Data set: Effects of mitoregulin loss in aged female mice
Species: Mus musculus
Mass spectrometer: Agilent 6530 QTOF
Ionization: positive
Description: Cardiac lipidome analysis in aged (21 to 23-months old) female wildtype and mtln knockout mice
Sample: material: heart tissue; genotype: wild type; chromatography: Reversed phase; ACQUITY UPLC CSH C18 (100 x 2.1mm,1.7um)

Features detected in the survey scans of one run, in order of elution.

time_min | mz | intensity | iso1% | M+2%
7.76 | 1532.128 | 2.6e3 | 74 | -
7.76 | 1568.657 | 2.1e3 | - | -
7.76 | 1005.626 | 1.9e3 | 75 | 54
7.76 | 1199.364 | 1.9e3 | 137 | -
7.76 | 1605.667 | 1.9e3 | 160 | -
7.76 | 820.079 | 1.8e3 | - | -
7.76 | 1555.655 | 1.7e3 | 75 | -
7.77 | 118.123 | 2.3e4 | 8 | -
7.77 | 130.159 | 1.7e4 | 9 | -
7.77 | 1542.140 | 9.1e3 | 95 | -
7.77 | 1517.183 | 8.1e3 | 98 | 53
7.77 | 754.577 | 6.0e3 | - | -
7.77 | 772.080 | 5.8e3 | 27 | -
7.77 | 1460.102 | 5.7e3 | 89 | 53
7.77 | 706.574 | 5.7e3 | 50 | -
7.77 | 118.087 | 4.6e3 | - | -
7.77 | 847.684 | 3.9e3 | - | -
7.77 | 801.088 | 3.8e3 | 121 | -
7.77 | 1525.136 | 2.9e3 | - | -
7.77 | 1188.371 | 2.6e3 | 120 | -
7.77 | 1151.367 | 2.3e3 | 121 | -
7.77 | 534.391 | 2.2e3 | 93 | -
7.77 | 344.229 | 2.1e3 | - | -
7.77 | 517.888 | 1.8e3 | - | -
7.77 | 1162.357 | 1.7e3 | 120 | -
7.77 | 316.321 | 1.6e3 | - | -
7.78 | 780.590 | 1.4e4 | 44 | -
7.78 | 798.588 | 1.4e4 | 48 | 27
7.78 | 730.546 | 5.3e3 | - | -
7.78 | 863.640 | 5.0e3 | 37 | -
7.78 | 288.290 | 3.7e3 | - | -
7.78 | 830.573 | 3.5e3 | 62 | -
7.78 | 300.202 | 2.6e3 | - | -
7.78 | 828.597 | 2.4e3 | - | -
7.78 | 703.563 | 2.3e3 | - | -
7.78 | 283.176 | 2.2e3 | - | -
7.78 | 886.631 | 1.6e3 | 67 | -
7.79 | 1575.132 | 7.6e3 | 58 | 29
7.79 | 765.560 | 6.2e3 | - | -
7.81 | 1626.146 | 2.2e4 | 96 | -
